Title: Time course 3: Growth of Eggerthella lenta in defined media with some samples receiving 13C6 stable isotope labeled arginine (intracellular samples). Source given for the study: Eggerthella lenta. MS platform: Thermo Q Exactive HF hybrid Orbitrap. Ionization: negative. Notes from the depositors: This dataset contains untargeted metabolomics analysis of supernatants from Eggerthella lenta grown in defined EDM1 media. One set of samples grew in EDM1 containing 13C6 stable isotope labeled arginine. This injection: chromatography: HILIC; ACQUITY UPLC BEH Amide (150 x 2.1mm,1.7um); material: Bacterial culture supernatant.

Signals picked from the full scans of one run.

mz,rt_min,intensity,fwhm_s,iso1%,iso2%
159.8453,6.58,1.2e5,3,-,-
221.9029,6.58,1.1e5,13,-,-
211.8309,6.58,8.4e4,3,-,-
108.9020,6.58,6.0e4,4,-,-
276.0183,6.58,4.5e4,3,-,-
217.8500,6.58,4.1e4,5,-,-
223.9002,6.58,3.4e4,3,-,-
164.8733,6.58,2.6e4,5,-,-
317.8305,6.59,1.9e5,5,-,-
263.8897,6.59,1.7e5,5,-,-
195.8004,6.59,1.6e5,6,-,-
301.8632,6.59,1.5e5,4,-,-
259.8226,6.59,1.4e5,3,-,-
63.9560,6.59,1.3e5,3,-,-
220.8534,6.59,9.7e4,4,-,-
63.9571,6.59,9.1e4,3,-,-
257.8915,6.59,7.3e4,4,-,-
257.8354,6.59,6.8e4,3,-,-
182.8714,6.59,6.4e4,3,-,-
184.8769,6.59,4.5e4,2,-,-
254.8266,6.59,4.1e4,6,-,-
319.8275,6.59,3.8e4,6,-,-
295.8740,6.59,3.3e4,3,-,-
265.8868,6.59,3.1e4,5,-,-
64.9555,6.59,2.7e4,3,-,-
72.9432,6.60,7.9e4,9,-,-
257.8984,6.60,7.3e4,5,-,-
166.8662,6.60,5.2e4,5,-,-
333.8002,6.60,5.2e4,4,-,-
115.0401,6.60,3.4e4,8,-,-
193.9792,6.60,3.3e4,4,-,-
208.9347,6.61,8.7e4,4,-,-
140.9759,6.63,6.2e4,6,-,-
177.8601,6.63,4.0e4,3,-,-
132.9235,6.65,1.6e5,2,-,-
170.8708,6.65,1.1e5,3,-,-
70.9461,6.65,9.2e4,9,-,-
87.9727,6.65,5.8e4,5,-,-
222.9350,6.65,4.6e4,2,-,-
174.8610,6.65,3.1e4,4,-,-
146.0459,6.65,1.7e5,4,-,-
176.0387,6.65,1.5e5,5,-,-
220.9379,6.65,1.4e5,4,-,-
156.0667,6.65,1.3e5,6,-,-
184.0074,6.65,9.3e4,12,-,-
132.0303,6.65,7.3e4,3,-,-
180.8596,6.65,5.4e4,5,-,-
215.8769,6.66,1.1e5,5,-,-
137.8919,6.66,1.1e5,5,-,-
194.9061,6.66,8.0e4,3,-,-
159.8605,6.66,7.0e4,7,-,-
142.9729,6.66,6.3e4,8,-,-
232.8538,6.67,1.9e5,5,-,-
234.8509,6.67,1.7e5,4,-,-
174.0771,6.67,1.4e5,5,-,-
158.8629,6.67,1.3e5,4,-,-
119.0350,6.67,1.1e5,5,-,-
88.0041,6.67,1.1e5,5,-,-
119.0542,6.67,1.0e5,8,-,-
131.0350,6.67,8.7e4,6,-,-
178.0510,6.67,8.7e4,9,-,-
223.9002,6.67,4.9e4,3,-,-
145.0508,6.67,4.6e4,9,-,-
98.0248,6.68,2.2e5,6,-,-
283.8174,6.68,2.1e5,5,-,-
133.0668,6.68,1.8e5,6,-,-
73.0295,6.68,1.8e5,5,-,-
129.0558,6.68,1.6e5,9,-,-
129.0194,6.68,1.6e5,5,-,-
285.8142,6.68,1.6e5,6,-,-
99.0089,6.68,1.5e5,6,-,-
63.9560,6.68,1.4e5,5,-,-
178.8339,6.68,1.3e5,5,-,-
64.4553,6.68,1.2e5,5,-,-
63.9571,6.68,1.1e5,4,-,-
64.4563,6.68,9.2e4,5,-,-
165.0557,6.68,9.2e4,7,-,-
220.8536,6.68,8.8e4,5,-,-
197.0266,6.68,8.3e4,6,-,-
131.0542,6.68,7.5e4,8,-,-
223.8396,6.68,7.5e4,6,-,-
172.0979,6.68,7.0e4,7,-,-
184.8766,6.68,6.9e4,5,-,-
196.5853,6.68,6.4e4,7,-,-
133.0507,6.68,5.4e4,6,-,-
222.8503,6.68,5.1e4,7,-,-
64.9546,6.68,4.8e4,5,-,-
214.8800,6.68,4.8e4,5,-,-
170.8481,6.69,2.1e5,5,-,-
199.8540,6.69,2.1e5,6,-,-
96.9697,6.69,2.0e5,6,-,-
146.9387,6.69,1.3e5,9,-,-
177.8369,6.69,1.3e5,4,-,-
199.7911,6.69,1.0e5,5,-,-
198.5942,6.69,8.5e4,6,-,-
287.8113,6.69,6.9e4,7,-,-
195.0414,6.69,6.9e4,6,-,-
122.8941,6.69,5.0e4,5,-,-
118.8997,6.69,4.7e4,5,-,-
88.0405,6.69,4.2e4,6,-,-
221.0305,6.70,1.4e5,3,-,-
168.8323,6.70,9.5e4,6,-,-
132.9463,6.70,8.6e4,6,-,-
112.9993,6.70,7.2e4,6,-,-
138.8815,6.71,7.5e4,7,-,-
96.9222,6.71,5.4e4,3,-,-
140.8786,6.71,5.2e4,6,-,-
184.8685,6.72,1.7e5,7,-,-
216.8538,6.75,2.2e5,4,-,-
411.6535,6.75,2.0e5,2,-,-
166.8358,6.75,1.9e5,5,-,-
129.8673,6.75,5.1e4,7,-,-
117.9287,6.76,2.2e5,5,-,-
211.8309,6.76,2.1e5,3,-,-
164.8975,6.76,1.5e5,7,-,-
194.9060,6.76,1.4e5,3,-,-
197.7910,6.76,1.2e5,7,-,-
165.8440,6.76,1.2e5,7,-,-
208.8371,6.76,1.1e5,5,-,-
195.7943,6.76,9.9e4,6,-,-
75.0088,6.76,6.6e4,4,-,-
183.8345,6.76,6.4e4,7,-,-
87.0088,6.76,4.6e4,8,-,-
177.8448,6.76,4.1e4,3,-,-
132.8678,6.76,4.0e4,4,-,-
132.9002,6.77,2.2e5,3,-,-
137.8919,6.77,1.8e5,3,-,-
225.8975,6.77,1.5e5,3,-,-
219.8626,6.77,1.4e5,2,-,-
279.0125,6.77,1.3e5,3,-,-
114.9341,6.77,9.7e4,6,-,-
120.9078,6.77,8.2e4,3,-,-
170.8709,6.77,7.7e4,3,-,-
174.9262,6.77,6.5e4,3,-,-
192.9003,6.77,6.3e4,5,-,-
166.8947,6.77,5.5e4,5,-,-
233.9308,6.77,2.6e4,3,-,-
98.9392,6.78,2.2e5,4,-,-
142.9290,6.78,1.4e5,4,-,-
117.9191,6.78,1.3e5,4,-,-
102.9320,6.78,1.2e5,3,-,-
146.9218,6.78,6.4e4,4,-,-
94.9807,6.78,2.7e4,4,-,-
220.0072,6.79,1.7e5,3,-,-
68.9958,6.79,5.6e4,5,-,-
165.0225,6.79,3.1e4,4,-,-
371.0056,6.81,1.7e5,3,-,-
454.9673,6.81,6.8e4,3,-,-
370.8152,6.81,6.3e4,5,-,-
91.0202,6.81,4.6e4,9,-,-
308.9945,6.81,3.2e4,3,-,-
241.0388,6.81,2.5e4,4,-,-
123.0088,6.81,2.0e4,16,-,-
161.0456,6.81,1.5e4,3,-,-
415.9563,6.82,1.6e5,3,-,-
331.9946,6.82,8.6e4,3,-,-
378.2036,6.82,5.8e4,4,-,-
499.9177,6.82,5.6e4,3,-,-
583.8794,6.82,5.0e4,4,-,-
109.0295,6.82,2.4e4,27,-,-
165.0688,6.82,2.3e4,3,-,-
132.9235,6.84,1.5e5,7,-,-
147.0451,6.84,7.4e4,5,-,-
120.9276,6.85,1.5e5,7,-,-
164.1116,6.85,5.5e4,4,-,-
90.9883,6.85,4.5e4,8,-,-
117.0218,6.85,3.2e4,7,-,-
117.0557,6.85,2.6e4,3,-,-
129.3728,6.86,1.1e5,5,-,-
128.5482,6.86,1.0e5,5,-,-
384.8396,6.86,1.0e5,5,-,-
286.8538,6.86,7.8e4,7,-,-
800.6520,6.86,7.5e4,7,-,-
802.6507,6.86,5.8e4,8,-,-
95.2115,6.86,3.5e4,5,-,-
211.9968,6.86,3.0e4,3,-,-
716.6906,6.87,1.2e5,8,20,68
74.2211,6.87,6.9e4,4,-,-
288.8513,6.87,6.2e4,6,-,-
74.2224,6.87,5.5e4,4,-,-
468.8024,6.87,5.5e4,5,-,-
132.9618,6.87,5.4e4,5,-,-
202.8923,6.87,3.5e4,7,-,-
216.9172,6.87,3.2e4,5,-,-
636.7254,6.87,3.0e4,6,-,-
95.2132,6.87,2.7e4,5,-,-
130.9306,6.89,1.0e5,5,-,-
300.8780,6.89,9.9e4,5,-,-
552.7636,6.89,5.6e4,5,-,-
84.9697,6.89,5.5e4,5,-,-
130.9517,6.89,5.0e4,5,-,-
884.6130,6.89,4.0e4,5,-,-
885.6107,6.89,3.7e4,6,88,-
759.6694,6.89,3.2e4,6,59,-
843.6313,6.89,3.0e4,5,-,-
68.0142,6.89,2.9e4,14,-,-
83.9618,6.89,1.9e4,5,-,-
720.6881,6.92,1.9e4,9,-,-
134.0472,6.93,8.2e4,31,-,-
131.0846,6.93,2.6e4,5,-,-
